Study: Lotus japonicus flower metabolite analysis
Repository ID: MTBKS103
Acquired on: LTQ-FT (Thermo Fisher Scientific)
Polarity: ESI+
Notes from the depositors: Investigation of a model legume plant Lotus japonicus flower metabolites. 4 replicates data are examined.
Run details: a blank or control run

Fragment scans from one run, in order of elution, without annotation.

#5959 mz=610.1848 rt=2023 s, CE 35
mass | I
221.127 | 6
267.115 | 24
268.024 | 5
281.154 | 11
284.902 | 4
355.015 | 100
356.053 | 27
370.952 | 6

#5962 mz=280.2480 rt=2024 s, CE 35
mass | I
148.981 | 30
166.994 | 5
201.040 | 7
204.846 | 100
206.002 | 4
221.033 | 4
233.048 | 16
234.122 | 8
235.089 | 16
238.044 | 4
248.984 | 12
262.133 | 4
263.063 | 7
265.129 | 3

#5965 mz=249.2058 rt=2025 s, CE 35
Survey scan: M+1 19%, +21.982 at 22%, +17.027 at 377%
mass | I
115.005 | 31
117.018 | 12
173.024 | 100
174.086 | 9
175.000 | 7
231.047 | 4

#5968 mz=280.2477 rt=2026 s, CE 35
mass | I
149.044 | 36
166.993 | 11
201.098 | 6
204.830 | 100
206.026 | 3
221.067 | 4
223.240 | 3
233.069 | 14
234.038 | 9
235.023 | 15
237.892 | 5
238.781 | 3
240.015 | 4
249.128 | 12
261.167 | 5
263.022 | 6
265.180 | 4

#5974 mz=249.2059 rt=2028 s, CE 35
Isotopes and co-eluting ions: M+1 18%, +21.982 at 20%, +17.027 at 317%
mass | I
101.103 | 5
114.975 | 32
117.140 | 12
172.971 | 100
174.072 | 9
175.045 | 7
230.913 | 5

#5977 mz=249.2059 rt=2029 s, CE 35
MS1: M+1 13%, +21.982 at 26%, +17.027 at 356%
mass | I
101.097 | 6
115.016 | 32
117.104 | 12
173.024 | 100
174.066 | 8
175.065 | 7
230.962 | 5

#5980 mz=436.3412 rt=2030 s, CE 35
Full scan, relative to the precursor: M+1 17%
mass | I
390.992 | 100
392.058 | 20

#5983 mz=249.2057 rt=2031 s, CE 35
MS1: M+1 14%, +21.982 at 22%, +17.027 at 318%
mass | I
101.112 | 5
114.986 | 33
116.056 | 3
117.027 | 12
172.996 | 100
174.092 | 11
174.999 | 9
230.880 | 4

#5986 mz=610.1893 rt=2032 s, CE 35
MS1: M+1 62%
mass | I
221.070 | 6
267.060 | 19
268.136 | 3
281.027 | 13
284.969 | 5
355.065 | 100
356.119 | 21
370.936 | 5
591.199 | 26
592.224 | 7
593.266 | 3

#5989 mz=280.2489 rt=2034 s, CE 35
mass | I
149.130 | 38
167.035 | 13
201.019 | 5
204.826 | 100
205.892 | 6
232.963 | 13
234.107 | 9
235.021 | 21
236.971 | 4
239.183 | 5
249.109 | 9
261.161 | 5
262.922 | 8
265.083 | 5

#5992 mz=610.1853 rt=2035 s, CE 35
mass | I
221.186 | 6
267.073 | 27
268.111 | 4
281.024 | 11
284.978 | 5
355.037 | 100
356.128 | 27
370.984 | 5
591.200 | 70
592.178 | 18
593.156 | 5

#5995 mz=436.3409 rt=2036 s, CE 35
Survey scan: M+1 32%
mass | I
390.923 | 100
391.981 | 21

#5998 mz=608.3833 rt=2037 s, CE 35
mass | I
309.057 | 4
591.229 | 100
592.172 | 26

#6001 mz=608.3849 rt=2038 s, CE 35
mass | I
309.131 | 3
591.201 | 100
592.248 | 21

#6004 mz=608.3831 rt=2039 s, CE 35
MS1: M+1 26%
mass | I
309.163 | 3
503.225 | 3
591.193 | 100
592.162 | 21

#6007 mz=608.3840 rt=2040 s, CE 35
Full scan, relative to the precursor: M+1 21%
mass | I
309.109 | 3
591.206 | 100
592.214 | 21

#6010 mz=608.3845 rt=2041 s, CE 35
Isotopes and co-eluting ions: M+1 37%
mass | I
353.255 | 4
591.198 | 100
592.202 | 23

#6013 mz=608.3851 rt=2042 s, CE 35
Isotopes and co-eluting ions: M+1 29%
mass | I
591.179 | 100
592.272 | 24

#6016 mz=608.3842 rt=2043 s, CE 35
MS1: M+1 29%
mass | I
503.193 | 3
591.196 | 100
592.269 | 25

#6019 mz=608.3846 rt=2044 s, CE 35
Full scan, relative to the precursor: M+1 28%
mass | I
309.116 | 5
547.248 | 3
591.201 | 100
592.286 | 25

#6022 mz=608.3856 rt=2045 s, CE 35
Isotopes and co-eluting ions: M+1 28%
mass | I
591.155 | 100
592.179 | 24

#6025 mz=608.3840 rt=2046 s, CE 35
mass | I
591.250 | 100
592.306 | 19

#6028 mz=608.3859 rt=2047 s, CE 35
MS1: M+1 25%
mass | I
309.191 | 3
591.186 | 100
592.301 | 22

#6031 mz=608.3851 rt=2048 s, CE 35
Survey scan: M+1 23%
mass | I
309.061 | 4
591.172 | 100
592.174 | 27

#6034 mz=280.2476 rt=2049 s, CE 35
mass | I
149.110 | 34
167.040 | 11
201.185 | 6
204.807 | 100
205.934 | 6
221.164 | 3
233.052 | 17
234.039 | 13
235.076 | 22
236.037 | 3
238.194 | 3
239.026 | 5
249.111 | 12
261.227 | 5
262.252 | 4
263.179 | 4
265.117 | 4

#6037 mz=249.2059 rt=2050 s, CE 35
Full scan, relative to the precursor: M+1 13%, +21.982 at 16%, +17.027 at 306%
mass | I
101.055 | 5
115.008 | 28
117.062 | 11
173.053 | 100
174.180 | 8
175.045 | 6
230.981 | 5

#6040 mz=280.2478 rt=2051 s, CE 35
mass | I
149.058 | 36
166.988 | 8
201.086 | 6
204.857 | 100
205.992 | 7
221.053 | 3
233.079 | 13
234.048 | 16
235.073 | 19
236.118 | 3
237.800 | 6
249.139 | 14
261.238 | 5
263.167 | 5
265.188 | 4

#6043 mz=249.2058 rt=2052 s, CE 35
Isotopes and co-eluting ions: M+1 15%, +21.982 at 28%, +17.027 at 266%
mass | I
101.043 | 5
115.007 | 31
117.128 | 11
172.983 | 100
174.048 | 10
175.017 | 7
230.944 | 5

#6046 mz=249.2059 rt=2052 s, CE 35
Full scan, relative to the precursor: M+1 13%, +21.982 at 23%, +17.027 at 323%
mass | I
101.006 | 6
114.993 | 29
117.141 | 11
173.021 | 100
174.111 | 9
175.027 | 7
230.971 | 5

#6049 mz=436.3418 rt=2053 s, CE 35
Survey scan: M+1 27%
mass | I
390.987 | 100
391.997 | 22
